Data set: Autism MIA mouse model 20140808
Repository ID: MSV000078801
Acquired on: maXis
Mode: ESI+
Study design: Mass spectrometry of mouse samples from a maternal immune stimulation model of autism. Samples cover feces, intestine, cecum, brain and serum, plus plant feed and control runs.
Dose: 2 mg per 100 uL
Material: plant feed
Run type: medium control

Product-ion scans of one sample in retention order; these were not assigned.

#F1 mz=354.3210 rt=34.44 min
<97.119, 64>
<129.092, 68>
<173.145, 74>
<185.088, 65>
<203.049, 65>
<248.096, 66>
<277.215, 82>
<311.215, 100>
<314.179, 66>
<331.256, 68>

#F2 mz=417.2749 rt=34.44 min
<217.065, 33>
<233.116, 52>
<277.165, 38>
<287.896, 40>
<292.896, 35>
<355.170, 33>
<376.035, 41>
<401.224, 34>
<415.386, 39>
<417.270, 100>

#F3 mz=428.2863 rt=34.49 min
<169.053, 85>
<224.057, 63>
<258.028, 48>
<325.329, 70>
<338.229, 50>
<338.891, 58>
<364.285, 100>
<367.183, 50>
<378.168, 54>
<385.369, 50>

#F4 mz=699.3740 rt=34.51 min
<230.150, 23>
<265.918, 19>
<278.196, 24>
<371.164, 27>
<371.989, 23>
<439.340, 100>
<439.393, 19>
<440.344, 26>
<650.858, 18>
<656.860, 19>

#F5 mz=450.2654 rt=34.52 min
<198.964, 38>
<341.235, 70>
<351.134, 39>
<371.163, 53>
<383.159, 54>
<403.196, 39>
<405.157, 45>
<419.185, 44>
<427.822, 39>
<450.272, 100>

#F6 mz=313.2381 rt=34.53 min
<174.896, 22>
<176.005, 15>
<177.049, 14>
<196.783, 16>
<276.897, 13>
<285.707, 15>
<291.899, 20>
<294.242, 13>
<311.263, 18>
<313.234, 100>

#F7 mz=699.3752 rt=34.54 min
<109.074, 17>
<207.122, 17>
<243.159, 17>
<321.227, 18>
<321.897, 20>
<332.206, 18>
<369.169, 18>
<371.164, 26>
<439.338, 100>
<440.342, 32>

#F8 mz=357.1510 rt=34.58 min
<130.072, 21>
<220.956, 27>
<227.050, 20>
<239.928, 23>
<271.139, 22>
<314.288, 21>
<340.860, 22>
<348.749, 21>
<355.403, 22>
<357.151, 100>

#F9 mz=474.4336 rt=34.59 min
<117.070, 64>
<172.115, 100>
<318.846, 88>
<388.155, 75>
<410.170, 91>
<423.171, 75>
<426.514, 62>
<430.818, 66>
<451.212, 60>
<474.430, 98>

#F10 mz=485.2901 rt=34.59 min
<357.160, 28>
<365.148, 59>
<383.154, 73>
<401.168, 55>
<402.171, 28>
<419.176, 50>
<424.178, 34>
<442.193, 100>
<454.115, 28>
<460.211, 28>

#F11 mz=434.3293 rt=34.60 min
<136.076, 40>
<138.992, 41>
<180.960, 42>
<230.156, 38>
<300.894, 45>
<387.148, 40>
<405.163, 55>
<416.312, 68>
<419.169, 42>
<434.329, 100>

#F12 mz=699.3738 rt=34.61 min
<98.995, 34>
<140.089, 36>
<144.031, 33>
<371.162, 80>
<437.326, 33>
<439.342, 100>
<440.343, 80>
<441.352, 46>
<545.303, 36>
<644.899, 36>
